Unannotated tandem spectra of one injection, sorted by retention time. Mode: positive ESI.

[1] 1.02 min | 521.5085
508.478=66
507.995=67
507.507=66
498.997=50
498.571=30
498.499=100
479.342=29
465.231=40
437.321=47
432.479=31
431.945=34
388.899=39
370.288=37
277.037=38
274.847=30
231.996=30
222.953=37
197.013=43

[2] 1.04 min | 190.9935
189.085=25
178.988=26
173.137=30
172.972=24
168.985=35
167.978=100
167.005=40
166.983=34
149.967=41
143.993=69
139.980=28
130.086=33
125.984=36
122.969=25
121.977=25
116.964=34
105.035=34
84.961=25

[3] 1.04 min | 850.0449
850.049=23
808.990=26
807.999=100
807.808=21
718.230=19
696.209=21
675.990=40
613.006=25
563.971=26
482.980=23
440.016=25
432.967=19
359.039=27
319.700=22
285.096=18
243.944=19
233.080=23
233.057=18

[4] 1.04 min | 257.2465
254.912=57
254.743=77
246.098=87
244.019=71
241.148=79
239.148=100
235.016=44
233.066=70
214.008=40
197.192=57
163.073=60
135.119=43
134.946=81
117.095=57
107.089=81
105.030=99
97.994=66
97.066=88

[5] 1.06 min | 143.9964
143.996=39
134.028=8
127.079=33
127.037=27
126.952=14
125.985=100
125.101=55
121.968=44
120.028=30
112.018=45
102.968=38
84.961=67
77.018=37

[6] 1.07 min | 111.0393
100.030=57
99.013=54
97.029=56
96.009=73
88.022=100
87.003=45
79.018=48

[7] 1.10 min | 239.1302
239.131=58
234.946=22
223.134=23
195.120=27
180.061=20
163.076=100
163.051=26
158.083=23
158.011=27
155.113=20
143.997=24
133.111=25
117.090=19
105.031=47
101.950=19
98.993=19
95.091=28
94.074=27

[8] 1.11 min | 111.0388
99.016=25
97.861=12
97.026=31
88.024=100
79.017=34

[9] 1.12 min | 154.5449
143.041=60
139.018=13
136.077=45
135.165=23
106.039=49
105.034=100
85.027=45

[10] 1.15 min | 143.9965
143.996=57
135.006=33
132.047=9
127.106=27
126.949=43
126.100=9
125.985=71
121.037=48
116.028=40
105.035=32
102.014=40
99.018=48
84.960=100
83.980=44
83.048=35

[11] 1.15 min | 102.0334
102.034=11
100.030=13
97.890=5
97.027=15
90.942=11
88.122=6
88.023=100
88.003=13
87.984=15
87.012=11
84.958=8
80.036=18
79.018=68

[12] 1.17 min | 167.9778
167.978=100
166.058=22
157.060=24
151.098=36
148.971=23
143.995=32
139.985=47
139.116=18
136.075=19
134.980=18
133.982=18
125.989=34
116.975=17
110.069=21
108.962=19
105.977=22
98.022=26
84.959=17

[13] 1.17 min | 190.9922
179.073=21
175.990=19
168.976=18
167.979=100
166.982=37
166.977=32
162.006=21
151.149=17
150.956=17
149.968=33
149.937=17
148.966=18
144.959=19
143.996=27
130.089=66
125.984=17
113.945=18
84.960=18

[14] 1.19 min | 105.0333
105.035=100
93.017=28
88.023=31
84.961=26

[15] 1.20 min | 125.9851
125.986=25
119.004=22
116.966=29
115.004=8
112.024=10
109.064=36
108.987=33
108.103=20
93.984=32
84.960=100
84.099=27

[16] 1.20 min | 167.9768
167.975=100
156.070=41
151.081=31
151.034=33
148.056=34
146.991=33
144.961=32
144.001=31
139.987=36
139.114=34
139.048=35
126.985=35
126.947=30
125.986=87
108.991=43
105.030=31
84.959=58
82.024=28

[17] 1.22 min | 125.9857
125.984=31
124.055=42
115.029=45
111.997=32
108.049=39
106.987=32
103.019=40
102.030=28
98.999=30
95.033=30
84.961=100
82.013=19

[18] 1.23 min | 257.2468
257.251=100
245.154=32
240.153=41
239.147=51
230.065=32
212.936=36
198.139=38
167.013=30
165.089=37
164.985=28
163.148=43
163.076=41
131.005=35
125.097=33
105.047=27
103.087=37
101.059=35
95.090=42

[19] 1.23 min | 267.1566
267.159=100
249.161=17
238.961=17
222.997=20
222.022=17
216.971=15
209.118=14
206.890=23
205.115=21
202.034=28
195.086=26
167.038=30
152.971=23
145.846=25
143.022=19
141.088=14
134.104=16
107.086=20

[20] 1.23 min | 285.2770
285.274=100
267.162=43
263.074=32
259.234=35
252.157=29
250.937=46
249.155=42
243.941=40
227.038=50
217.073=30
209.152=40
172.990=64
160.989=36
159.969=39
137.021=34
125.101=28
107.084=29
89.058=42

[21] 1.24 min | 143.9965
143.998=90
134.037=37
129.037=43
126.945=24
125.988=54
125.961=20
114.968=26
104.006=52
102.964=34
84.959=100
82.900=3

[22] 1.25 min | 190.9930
168.976=31
168.071=47
167.978=100
166.984=71
163.029=34
155.963=31
150.966=32
149.966=31
149.069=32
146.967=37
139.978=37
130.085=68
122.971=35
121.973=35
105.962=56
102.968=32
98.955=59
87.044=49

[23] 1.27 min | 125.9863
125.986=77
102.968=100
84.958=48
83.059=65

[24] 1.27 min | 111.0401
109.027=27
108.115=12
104.937=4
100.090=7
100.046=4
100.026=5
99.015=44
97.030=100
96.007=37
91.024=35
88.025=65
83.090=47
79.021=27
77.998=27

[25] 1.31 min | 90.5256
88.023=100
87.973=36
87.006=66
79.015=67

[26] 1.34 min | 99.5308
97.028=81
88.020=62
87.002=58
79.017=100
78.975=51
78.869=37

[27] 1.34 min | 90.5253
90.524=83
88.024=94
87.000=80
85.521=100
79.018=77
78.742=83

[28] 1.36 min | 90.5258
88.081=3
88.023=100
79.018=63

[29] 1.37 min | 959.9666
959.959=100
958.042=61
957.980=54
812.075=55
754.166=64
737.767=52
666.690=44
624.097=61
592.665=49
454.920=56
452.117=50
429.841=49
397.137=45
354.772=50
320.910=43
319.939=53
280.942=54
147.073=62

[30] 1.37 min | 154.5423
151.069=72
145.012=65
143.072=32
136.077=80
132.049=100
113.962=56
112.971=39
109.104=75
107.082=77
105.028=96
95.086=45
77.037=64

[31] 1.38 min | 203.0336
190.095=47
185.020=47
180.024=67
166.033=55
163.016=37
162.009=100
160.949=43
158.086=41
144.098=45
144.022=75
143.998=53
133.102=53
130.086=44
127.973=33
113.132=58
97.994=57

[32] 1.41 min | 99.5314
98.017=51
97.032=100
91.005=9
90.944=46
88.023=50
82.013=59
80.995=61

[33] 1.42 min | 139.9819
139.982=100
138.042=16
126.961=30
123.046=5
122.973=12
122.018=16
121.983=22
116.966=32
98.979=6
97.961=14
82.024=12

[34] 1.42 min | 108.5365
107.022=91
106.035=95
99.070=42
89.929=8
87.008=100

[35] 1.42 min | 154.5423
145.014=33
136.073=42
133.029=40
128.965=37
128.020=17
114.962=28
113.962=37
110.096=38
105.036=100

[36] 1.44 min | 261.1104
261.114=100
239.041=8
237.032=8
236.955=10
225.152=7
221.048=7
220.962=7
219.051=9
207.147=8
183.102=8
182.944=9
170.012=8
169.931=8
162.002=8
143.998=9
132.962=9
113.958=7
95.088=9

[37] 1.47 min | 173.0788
173.082=100
163.008=41
162.068=62
160.989=35
153.971=35
151.064=48
150.012=57
144.008=9
132.003=44
125.984=84
119.020=57
113.096=42
108.068=16
76.936=25

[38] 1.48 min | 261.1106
261.113=100
252.053=20
243.212=21
226.138=15
221.042=16
214.095=23
203.036=22
199.111=5
176.932=24
174.994=15
166.985=19
162.011=17
135.082=18
129.044=14
102.123=17

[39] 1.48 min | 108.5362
106.029=100
103.996=92
97.081=29
97.024=92
78.001=63

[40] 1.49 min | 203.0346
186.022=33
184.075=46
180.016=49
170.100=23
163.939=16
163.021=47
162.006=31
160.986=34
151.152=21
145.019=33
143.996=100
130.087=36
126.044=63
115.996=42
98.987=31

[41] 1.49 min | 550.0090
538.080=32
537.997=31
526.993=62
503.502=31
469.056=29
453.187=32
429.874=36
410.049=28
399.851=35
337.106=100
313.196=25
273.221=35
267.045=26
255.925=29
234.925=34
234.081=25
166.938=28
115.959=36

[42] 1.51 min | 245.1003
229.065=48
227.989=56
227.206=48
226.176=47
224.928=59
222.934=53
222.007=58
204.918=64
202.931=64
194.931=100
186.008=45
177.102=80
159.969=69
151.088=50
145.016=88
143.996=75
97.990=72
95.084=83

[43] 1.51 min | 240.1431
234.982=39
225.104=47
222.158=30
206.064=19
194.942=40
194.024=52
180.994=54
172.071=36
171.107=38
164.074=22
163.076=100
162.932=32
159.969=27
159.035=13
113.055=33
105.033=93
89.058=42
87.047=40

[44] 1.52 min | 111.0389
108.024=19
100.135=6
100.024=29
99.011=26
97.028=100
97.011=32
95.985=11
91.018=35
88.022=54
87.008=32
79.017=51

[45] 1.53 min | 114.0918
114.091=100
96.077=12

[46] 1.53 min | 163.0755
163.073=69
153.939=6
152.040=30
143.948=16
142.986=33
140.982=26
140.025=28
139.983=31
126.100=36
124.056=20
121.972=100
105.028=11
104.967=27
84.960=22

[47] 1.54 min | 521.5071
507.995=39
507.506=51
499.500=43
498.486=100
490.921=34
489.490=42
427.277=41
372.932=38
370.992=33
365.147=44
330.042=43
284.992=32
264.899=33
248.916=35
233.076=34
217.073=41
177.995=48
95.006=39

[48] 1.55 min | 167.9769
167.978=100
166.102=18
164.979=17
157.974=15
156.023=19
151.969=18
151.093=15
150.995=19
145.069=17
143.999=22
127.924=15
125.988=26
121.970=15
107.086=20
105.960=15
105.033=16
86.952=18
84.960=17

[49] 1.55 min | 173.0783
173.078=100
163.016=30
150.014=42
149.939=32
144.957=37
143.994=37
143.965=34
132.004=45
130.021=30
129.035=38
119.037=29
110.105=36
110.010=46
95.084=33
87.044=36
86.065=38
84.956=30
82.981=38

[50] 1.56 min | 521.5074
513.689=36
507.499=58
498.494=100
483.098=33
443.480=42
442.513=43
392.014=33
365.183=33
354.057=31
351.030=34
339.225=42
337.100=31
332.054=35
216.947=36
189.934=34
188.910=32
165.010=32
125.059=30

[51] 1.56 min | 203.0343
185.090=25
184.988=26
180.975=34
180.020=32
163.026=21
162.996=22
162.009=100
158.970=29
153.015=32
145.925=35
144.995=29
143.996=61
116.002=47
110.884=3
106.891=19

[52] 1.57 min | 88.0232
88.020=35
79.027=100
76.514=70

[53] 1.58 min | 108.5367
106.032=43
99.530=41
98.511=100
98.011=42
97.515=36
87.004=37

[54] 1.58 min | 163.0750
145.012=42
143.998=59
140.987=49
140.028=49
139.979=100
134.016=32
131.974=49
131.005=75
126.046=40
125.986=69
117.979=44
114.951=33
105.035=67
102.966=68
84.956=56

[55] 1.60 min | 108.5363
105.014=25
97.024=93
87.000=100

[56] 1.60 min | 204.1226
198.142=42
187.089=63
187.029=51
178.988=43
169.088=49
163.944=58
161.946=54
158.081=46
156.028=57
146.996=47
143.994=100
143.103=50
141.961=59
140.996=58
130.087=47
125.093=43
101.061=43
98.987=52

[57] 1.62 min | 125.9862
115.974=14
106.027=24
99.005=19
97.988=22
85.060=4
84.960=100
84.000=2

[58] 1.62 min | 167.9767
167.977=100
162.007=24
160.986=31
149.966=54
149.101=27
144.964=23
143.995=62
140.956=27
138.044=40
130.958=30
129.019=26
125.987=55
122.016=26
121.133=33
110.007=24
98.955=30
84.959=56
80.954=40

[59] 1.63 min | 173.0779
173.078=100
156.018=23
155.107=30
153.946=31
151.079=33
149.932=14
149.040=22
144.957=22
143.996=26
137.104=19
132.019=19
132.001=22
128.025=25
126.976=21
110.017=19
105.034=23
101.059=24
85.958=21

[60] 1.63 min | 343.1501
341.258=35
327.191=28
326.156=33
308.943=37
303.897=25
303.038=25
299.129=33
297.134=42
293.884=26
284.190=29
281.936=25
272.840=32
205.155=28
196.021=28
164.079=35
163.077=100
149.981=27
105.032=40

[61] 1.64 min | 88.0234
88.023=100
79.018=34

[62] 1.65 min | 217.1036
217.103=100
211.066=18
208.012=19
199.948=31
198.949=18
195.003=17
184.110=22
183.100=17
177.976=24
176.930=24
176.008=17
174.934=18
160.994=24
158.089=20
147.981=23
125.983=25
105.034=30
87.954=20

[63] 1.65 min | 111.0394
99.015=52
97.030=67
88.024=97
87.004=62
82.022=52
79.021=100

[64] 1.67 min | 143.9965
143.998=88
126.102=29
125.984=58
125.090=34
122.017=42
121.019=20
120.984=32
112.047=41
105.031=6
100.993=42
85.029=42
84.959=100

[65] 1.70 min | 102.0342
100.036=14
100.032=13
99.024=14
97.029=26
88.023=100
84.960=10
80.016=8
79.017=59

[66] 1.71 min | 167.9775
167.978=70
166.058=54
152.104=53
151.113=41
151.082=45
149.969=36
148.962=52
143.999=45
126.992=46
126.954=73
125.989=100
125.108=50
125.092=45
121.971=40
112.990=40
105.978=47
98.959=35
84.959=40

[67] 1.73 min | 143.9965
132.044=54
131.958=29
126.990=40
125.986=72
114.979=49
113.962=41
102.964=41
101.955=39
97.987=32
96.993=45
89.002=43
88.075=39
85.961=26
84.959=100

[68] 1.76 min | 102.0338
100.032=16
97.028=43
93.026=17
91.028=15
90.116=13
90.061=4
88.024=100
84.957=14
80.052=4
79.991=5
79.941=3
79.915=6
79.018=64

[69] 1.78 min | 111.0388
106.101=9
106.037=57
99.013=99
97.030=32
96.976=32
88.021=58
87.001=57
84.958=26
82.999=53
79.019=100

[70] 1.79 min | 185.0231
181.953=44
180.014=53
168.953=44
163.118=52
163.036=59
162.001=51
160.978=56
144.997=41
143.994=100
140.994=41
140.961=39
125.985=52
123.079=50
123.049=51
109.062=43
106.035=48
100.967=48
97.967=82

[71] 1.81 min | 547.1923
527.986=41
526.990=100
524.497=52
508.014=32
481.975=32
467.103=34
463.762=51
461.000=44
455.052=42
391.023=53
372.856=43
347.092=50
346.959=29
338.110=35
337.996=31
337.104=60
300.999=59
291.150=36

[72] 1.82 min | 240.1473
223.122=33
221.223=46
216.057=42
215.940=41
203.064=30
197.963=50
192.882=33
182.071=46
177.131=27
177.009=39
164.079=100
163.076=73
154.940=40
149.125=35
139.079=30
130.021=39
105.032=84
98.109=33

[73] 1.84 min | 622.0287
622.029=100
620.313=25
601.536=36
600.537=28
564.495=27
561.000=29
555.007=27
534.939=30
457.213=28
451.982=33
431.363=31
380.992=40
331.221=28
327.821=27
323.229=28
288.932=37
245.936=30
233.877=28

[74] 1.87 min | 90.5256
89.019=18
88.064=5
88.024=76
79.020=100

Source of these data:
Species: Homo sapiens
Acquired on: maXis (Bruker Daltonics maXis series)
Preparation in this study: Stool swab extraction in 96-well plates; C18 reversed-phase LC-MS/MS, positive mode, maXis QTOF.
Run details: material: human stool
Dataset: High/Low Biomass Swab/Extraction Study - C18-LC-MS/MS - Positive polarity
